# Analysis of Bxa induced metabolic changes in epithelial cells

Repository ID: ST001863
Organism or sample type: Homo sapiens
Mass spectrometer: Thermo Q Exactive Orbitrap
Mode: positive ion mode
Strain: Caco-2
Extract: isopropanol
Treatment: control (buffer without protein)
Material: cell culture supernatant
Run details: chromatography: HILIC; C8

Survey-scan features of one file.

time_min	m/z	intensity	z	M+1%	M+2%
1.90	309.030	4.0e4	-	-	-
1.90	484.191	3.7e4	-	-	-
1.90	184.170	3.7e4	-	-	-
1.90	310.223	3.3e4	-	-	-
1.90	175.148	3.2e4	-	-	-
1.90	272.222	3.2e4	-	-	-
1.90	289.165	2.9e4	-	-	-
1.90	271.154	2.9e4	-	-	-
1.90	194.081	2.8e4	-	-	-
1.90	268.227	2.6e4	-	-	-
1.90	645.293	2.5e4	-	-	-
1.90	172.170	2.5e4	-	-	-
1.90	302.269	2.4e4	-	-	-
1.90	245.138	2.2e4	-	-	-
1.90	372.348	2.2e4	-	-	-
1.90	165.091	2.0e4	-	-	-
1.90	222.113	2.0e4	-	-	-
1.90	209.117	1.8e4	-	-	-
1.90	235.118	1.6e5	1	12	-
1.90	424.364	1.5e5	1	17	-
1.90	242.212	1.5e5	-	-	-
1.90	468.390	1.5e5	1	26	-
1.90	556.443	1.4e5	1	28	-
1.90	353.048	1.3e5	1	18	-
1.90	540.448	1.2e5	1	36	-
1.90	496.421	1.1e5	1	25	-
1.90	178.086	1.0e5	1	11	-
1.90	214.180	1.0e5	1	12	-
1.90	584.474	9.0e4	1	38	-
1.90	524.307	8.1e4	1	18	-
1.90	201.233	6.8e4	-	-	-
1.90	628.500	5.9e4	1	36	-
1.90	351.207	5.8e4	-	-	-
1.90	155.047	5.5e4	-	-	-
1.90	252.144	5.1e4	-	-	-
1.90	212.164	4.9e4	-	-	-
1.90	173.201	4.7e4	-	-	-
1.90	173.081	4.4e4	-	-	-
1.90	363.311	4.3e4	-	-	-
1.90	306.264	4.0e4	-	-	-
1.90	399.028	3.8e4	-	-	-
1.90	444.332	3.8e4	-	-	-
1.90	216.159	3.6e4	-	-	-
1.90	128.107	3.5e4	-	-	-
1.90	333.145	3.4e4	-	-	-
1.90	128.143	3.3e4	-	-	-
1.90	257.137	3.2e4	-	-	-
1.90	352.306	3.0e4	-	-	-
1.90	568.333	3.0e4	-	-	-
1.90	548.504	2.9e4	-	-	-
1.90	211.133	2.9e4	-	-	-
1.90	195.088	2.7e4	-	-	-
1.90	232.170	2.6e4	-	-	-
1.90	263.139	2.6e4	-	-	-
1.90	230.175	2.6e4	-	-	-
1.90	218.154	2.5e4	-	-	-
1.90	198.053	2.3e4	-	-	-
1.90	267.123	2.3e4	-	-	-
1.90	279.094	2.3e4	-	-	-
1.90	396.332	2.1e4	-	-	-
1.90	466.411	1.9e4	-	-	-
1.90	488.359	1.9e4	-	-	-
1.90	198.149	1.8e4	-	-	-
1.91	199.046	2.8e4	-	-	-
1.91	100.112	2.6e4	-	-	-
1.92	369.352	2.4e4	1	36	-
1.92	300.202	1.9e4	-	-	-
1.94	614.484	1.9e5	1	34	6
1.94	207.159	1.1e5	1	10	-
1.94	672.526	5.2e4	1	38	-
1.95	658.511	1.5e5	1	38	8
1.95	600.469	1.3e5	1	39	10
1.95	147.931	1.3e5	-	-	-
1.95	149.931	1.2e5	-	-	-
1.95	190.957	8.7e4	-	-	-
1.95	188.958	8.5e4	-	-	-
1.95	141.000	3.7e4	-	-	-
1.95	215.093	1.6e5	1	4	5
1.95	158.027	1.3e5	-	-	-
1.95	234.041	2.8e4	-	-	-
1.96	181.038	8.2e4	-	-	-
1.96	216.085	6.3e4	1	14	-
1.96	392.316	3.4e4	-	-	-
1.96	166.097	3.2e4	-	-	-
1.96	703.540	3.0e4	1	24	-
1.96	212.074	2.4e4	-	-	-
1.96	716.552	2.0e4	-	-	-
1.97	553.059	1.7e5	-	-	-
1.97	712.069	1.0e5	-	-	-
1.97	366.549	3.9e4	-	-	-
1.97	445.056	3.3e4	-	-	-
1.97	417.556	2.5e4	-	-	-
1.97	604.065	1.9e4	-	-	-
1.97	644.495	8.9e4	1	37	9
1.98	551.062	1.1e5	-	-	-
1.98	550.064	8.7e4	-	-	-
1.98	702.537	6.8e4	-	-	-
1.98	418.554	4.1e4	-	-	-
1.98	688.521	3.8e4	1	42	-
1.98	606.063	3.1e4	-	-	-
1.98	420.551	2.7e4	-	-	-
1.98	471.557	2.7e4	-	-	-
1.98	260.165	2.5e4	-	-	-
1.98	367.548	2.2e4	-	-	-
1.98	363.554	2.2e4	-	-	-
1.98	608.060	1.9e4	-	-	-
1.98	107.070	1.8e4	-	-	-
1.98	310.550	1.8e4	-	-	-
1.98	554.058	1.6e5	1	55	40
1.98	393.051	1.5e5	-	-	-
1.98	710.071	4.8e4	-	-	-
1.98	365.551	4.6e4	-	-	-
1.98	658.067	4.5e4	-	-	-
1.98	337.052	3.1e4	-	-	-
1.98	447.053	3.1e4	-	-	-
1.98	392.052	2.7e4	-	-	-
1.98	472.556	2.7e4	-	-	-
1.98	71.037	2.5e4	-	-	-
1.98	88.064	2.4e4	-	-	-
1.98	716.026	2.3e4	-	-	-
1.98	290.003	2.2e4	-	-	-
1.99	552.061	1.9e5	-	-	-
1.99	358.332	1.4e5	1	21	-
1.99	448.051	1.2e5	1	10	-
1.99	389.057	6.6e4	-	-	-
1.99	442.060	6.2e4	1	18	-
1.99	419.553	3.6e4	-	-	-
1.99	341.045	2.9e4	-	-	-
1.99	550.629	2.1e4	-	-	-
1.99	707.076	1.1e5	-	-	-
1.99	289.041	9.4e4	-	-	-
1.99	721.056	7.4e4	-	-	-
1.99	607.061	6.7e4	-	-	-
1.99	339.049	6.1e4	-	-	-
1.99	495.063	4.7e4	-	-	-
1.99	364.552	4.1e4	-	-	-
1.99	311.549	2.8e4	-	-	-
1.99	473.554	2.6e4	-	-	-
1.99	79.451	2.5e4	-	-	-
1.99	549.065	2.3e4	-	-	-
1.99	505.049	2.1e4	-	-	-
1.99	732.547	2.0e4	-	-	-
1.99	343.006	1.9e4	-	-	-
1.99	194.070	1.8e4	-	-	-
2.00	499.058	1.7e5	1	8	75
2.00	444.057	1.6e5	-	-	-
2.00	391.054	1.6e5	-	-	-
2.00	497.061	1.3e5	1	9	-
2.00	395.048	7.1e4	-	-	-
2.00	605.064	6.9e4	-	-	-
2.00	232.044	5.8e4	-	-	-
2.00	230.047	4.2e4	-	-	-
2.00	286.274	3.4e4	1	24	-
2.00	79.229	3.1e4	-	-	-
2.00	316.285	2.8e4	1	22	-
2.00	397.045	2.7e4	-	-	-
2.00	79.008	2.5e4	-	-	-
2.00	718.023	2.0e4	-	-	-
2.00	720.020	2.0e4	-	-	-
2.00	79.008	1.8e4	-	-	-
2.00	196.067	1.8e4	-	-	-
2.00	723.053	1.8e4	-	-	-
2.00	79.452	1.8e4	-	-	-
2.01	344.042	4.5e4	-	-	-
2.01	746.563	2.7e4	-	-	-
2.01	79.230	2.2e4	-	-	-
2.01	503.052	5.8e4	-	-	-
2.01	331.304	5.2e4	-	-	-
2.01	450.048	4.1e4	-	-	-
2.01	656.070	2.4e4	-	-	-
2.01	344.228	1.9e4	-	-	-
2.02	217.107	1.3e5	-	-	-
2.02	312.547	2.1e4	-	-	-
2.02	394.049	1.8e4	-	-	-
2.03	609.058	3.7e4	1	17	-
2.03	603.067	3.7e4	-	-	-
2.03	662.061	3.3e4	-	-	-
2.05	316.321	1.9e5	1	20	-
2.05	664.058	1.9e4	-	-	-
2.06	660.064	4.5e4	-	-	-
2.09	383.128	5.5e4	1	21	-
2.09	365.117	3.5e4	1	18	46
2.09	382.143	2.2e4	-	-	-
2.10	381.112	1.3e5	1	17	-
2.10	203.081	1.1e5	-	-	-
2.10	397.143	3.2e4	1	28	-
2.10	74.096	2.9e4	-	-	-
2.10	407.016	2.7e4	-	-	-
2.10	413.138	2.1e4	-	-	-
2.15	262.144	2.4e4	-	-	-
2.17	195.076	3.1e4	-	-	-
2.17	244.118	2.6e4	-	-	-
2.19	359.218	4.2e4	-	-	-
2.19	202.078	3.3e4	-	-	-
2.21	235.133	2.8e4	-	-	-
2.21	248.128	1.8e4	-	-	-
2.22	400.254	2.1e4	-	-	-
2.23	195.088	3.2e4	-	-	-
2.23	246.134	2.1e4	-	-	-
2.23	158.154	2.1e4	-	-	-
2.23	337.102	7.3e4	-	-	-
2.23	394.353	5.5e4	1	25	-
2.23	380.337	4.5e4	1	24	-
2.23	363.311	1.9e4	-	-	-
2.24	399.251	1.0e5	-	-	-
2.24	336.326	3.6e4	-	-	-
2.24	193.105	1.9e4	-	-	-
2.25	257.100	9.3e4	-	-	-
2.25	252.144	8.2e4	1	13	-
2.25	452.395	7.7e4	1	33	-
2.25	173.081	6.7e4	-	-	-
2.25	345.202	3.3e4	1	21	-
2.25	444.333	3.0e4	1	28	-
2.25	408.369	2.2e4	-	-	-
2.25	352.306	2.1e4	-	-	-
2.25	492.324	1.8e4	-	-	-
2.25	424.364	9.7e4	1	25	-
2.25	258.207	9.5e4	1	17	-
2.25	256.227	6.9e4	1	13	-
2.25	262.129	5.7e4	-	-	-
2.25	280.176	5.4e4	-	-	-
2.25	232.191	4.4e4	-	-	-
2.25	708.512	2.1e4	-	-	-
2.25	370.332	1.9e4	-	-	-
2.25	352.321	1.8e4	-	-	-
2.26	242.212	1.9e5	1	13	-
2.26	211.169	9.5e4	-	-	-
2.26	273.254	8.4e4	-	-	-
2.26	193.159	8.2e4	1	12	-
2.26	240.196	5.0e4	-	-	-
2.26	175.148	3.9e4	-	-	-
2.26	272.222	3.5e4	-	-	-
2.26	315.134	3.4e4	1	24	-
2.26	254.212	3.0e4	-	-	-
2.26	128.107	3.0e4	-	-	-
2.26	250.178	2.8e4	-	-	-
2.26	184.170	2.8e4	-	-	-
2.26	135.047	2.3e4	-	-	-
2.26	383.095	2.2e4	-	-	-
2.26	532.932	2.1e4	-	-	-
2.26	272.259	2.0e4	-	-	-
2.26	232.170	2.0e4	-	-	-
2.26	229.180	1.9e4	-	-	-
2.26	534.929	1.8e4	-	-	-
2.26	214.180	1.4e5	1	11	-
2.26	289.249	7.1e4	-	-	-
2.26	115.075	2.9e4	-	-	-
2.26	266.173	2.4e4	-	-	-
2.26	372.348	2.4e4	-	-	-
2.26	466.411	2.0e4	-	-	-
2.26	303.217	1.8e4	-	-	-
2.27	301.119	8.1e4	1	16	-
2.27	191.128	5.8e4	-	-	-
2.27	200.164	4.9e4	-	-	-
2.27	393.020	4.2e4	1	26	-
2.27	495.992	3.9e4	-	-	-
2.27	224.186	2.9e4	-	-	-
2.27	400.122	2.3e4	-	-	-
2.27	151.096	2.1e4	-	-	-
2.27	576.536	2.1e4	1	46	-
2.27	343.188	1.9e4	-	-	-
2.27	393.202	1.8e4	1	33	-
2.27	249.170	1.8e4	-	-	-
2.27	212.165	1.0e5	1	14	-
2.27	230.175	7.3e4	-	-	-
2.27	731.102	5.9e4	1	49	-
2.27	279.093	3.9e4	-	-	-
2.27	218.154	3.4e4	-	-	-
2.27	280.118	3.3e4	-	-	-
2.27	333.145	3.0e4	1	21	-
2.28	156.040	1.5e5	-	-	-
2.28	199.046	8.7e4	-	-	-
2.28	159.065	2.8e4	-	-	-
2.28	753.084	2.5e4	1	54	-
2.29	149.027	2.8e4	-	-	-
2.30	198.149	3.5e4	-	-	-
2.30	215.125	2.4e4	-	-	-
2.30	186.149	2.2e4	-	-	-
2.30	302.269	2.0e4	-	-	-
2.30	361.140	1.9e4	-	-	-
2.31	118.065	5.8e4	-	-	-
2.31	250.988	1.3e5	-	-	-
2.31	548.504	8.2e4	1	41	8
2.31	183.102	2.2e4	-	-	-
2.32	180.066	1.9e5	1	10	-
2.32	105.033	1.2e5	-	-	-
2.32	605.064	2.8e4	-	-	-
2.33	556.055	3.0e4	1	20	-
2.33	644.495	2.4e4	-	-	-
2.33	339.049	1.8e4	-	-	-
2.33	607.061	2.6e4	-	-	-
2.33	296.128	2.4e4	1	27	-
2.34	551.062	3.2e4	-	-	-
2.34	488.359	2.3e4	-	-	-
2.34	399.028	4.4e4	-	-	-
2.35	251.185	1.3e5	-	-	-
2.35	172.133	3.9e4	-	-	-
2.35	710.071	1.9e4	-	-	-
2.35	223.027	3.5e4	-	-	-
2.36	395.048	3.6e4	-	-	-
2.36	716.062	3.2e4	-	-	-
2.37	554.058	5.5e4	-	-	-
2.37	501.055	5.4e4	-	-	-
2.37	680.481	5.2e4	-	-	-
2.37	289.041	4.1e4	-	-	-
2.37	712.068	4.0e4	-	-	-
2.37	245.983	2.7e4	-	-	-
2.37	295.048	2.6e4	-	-	-
2.37	389.057	2.5e4	-	-	-
2.37	393.051	5.9e4	-	-	-
2.37	223.988	2.5e4	-	-	-
2.37	252.189	1.8e4	-	-	-
2.38	391.054	6.1e4	-	-	-
2.38	448.051	4.8e4	-	-	-
2.38	658.067	2.1e4	-	-	-
2.38	497.061	5.9e4	-	-	-
2.38	355.052	2.8e4	1	22	-
2.38	442.060	2.4e4	-	-	-
2.38	555.056	2.3e4	-	-	-
2.38	355.077	2.2e4	-	-	-
2.39	287.044	1.2e5	-	-	-
2.39	283.050	1.2e5	-	-	-
2.39	663.454	5.6e4	1	48	-
2.39	151.006	3.1e4	-	-	-
2.39	127.050	3.1e4	-	-	-
2.40	285.047	1.9e5	-	-	-
2.40	76.039	1.1e5	-	-	-
2.40	499.058	8.1e4	-	-	-
2.40	714.065	4.7e4	-	-	-
2.40	553.059	4.7e4	-	-	-
2.40	550.064	3.0e4	-	-	-
2.40	91.054	2.7e4	-	-	-
2.40	681.484	2.3e4	-	-	-
2.40	355.053	2.1e4	-	-	-
2.40	552.061	6.4e4	-	-	-
2.40	409.180	2.7e4	-	-	-
2.40	450.048	1.8e4	-	-	-
2.41	273.169	5.2e4	1	14	-
2.41	307.165	1.9e4	-	-	-
2.41	180.102	1.8e5	1	11	-
2.41	162.038	1.4e5	-	-	-
2.42	76.039	1.1e5	-	-	-
2.42	216.196	2.5e4	-	-	-
2.45	179.041	1.4e5	-	-	-
2.47	179.040	1.4e5	-	-	-
2.47	336.096	2.5e4	-	-	-
2.49	162.047	7.1e4	-	-	-
2.49	375.060	1.9e4	-	-	-
2.49	160.036	3.0e4	-	-	-
2.49	116.033	2.0e4	-	-	-
2.50	335.094	1.4e5	-	-	-
2.50	160.039	1.0e5	-	-	-
2.50	381.112	3.3e4	-	-	-
2.51	160.046	1.7e5	1	8	-
2.51	335.090	7.5e4	-	-	-
2.51	176.075	5.5e4	-	-	-
2.51	466.201	5.4e4	1	28	-
2.51	331.075	5.3e4	-	-	-
2.51	424.154	4.2e4	-	-	-
2.51	476.035	3.5e4	-	-	-
2.51	308.115	3.8e4	-	-	-
2.51	176.064	1.9e4	-	-	-
2.52	160.046	1.6e5	1	8	-
2.52	335.116	1.5e5	-	-	-
2.52	176.074	3.9e4	1	21	-
2.52	177.068	2.5e4	-	-	-
2.52	160.054	2.2e4	-	-	-
2.52	142.032	4.8e4	-	-	-
2.52	335.086	3.7e4	-	-	-
2.52	160.051	2.3e4	-	-	-
2.52	354.139	2.1e4	-	-	-
2.52	333.207	2.0e4	-	-	-
2.53	160.039	1.4e5	-	-	-
2.53	669.205	1.1e5	1	33	-
2.53	687.235	7.6e4	-	-	-
2.53	163.042	6.0e4	-	-	-
2.53	176.066	5.2e4	-	-	-
2.53	694.186	3.3e4	-	-	-
2.53	352.105	2.6e4	-	-	-
2.53	306.099	4.0e4	-	-	-
2.53	371.064	3.0e4	-	-	-
2.54	335.128	4.3e4	1	12	-
2.54	160.050	3.7e4	-	-	-
2.54	91.055	3.7e4	-	-	-
2.54	120.081	1.8e4	-	-	-
2.54	160.033	2.1e4	-	-	-
2.55	268.101	5.1e4	-	-	-
2.55	693.195	4.4e4	-	-	-
2.55	289.101	3.8e4	-	-	-
2.55	360.087	2.3e4	-	-	-
2.55	159.919	1.8e4	-	-	-
2.56	452.186	2.9e4	-	-	-
2.56	434.211	2.5e4	-	-	-
2.57	359.084	1.1e5	-	-	-
2.57	120.044	8.7e4	-	-	-
2.57	91.055	3.6e4	-	-	-
2.57	336.123	2.6e4	-	-	-
2.58	686.232	1.7e5	-	-	-
2.58	333.091	1.7e5	-	-	-
2.58	161.042	1.4e5	-	-	-
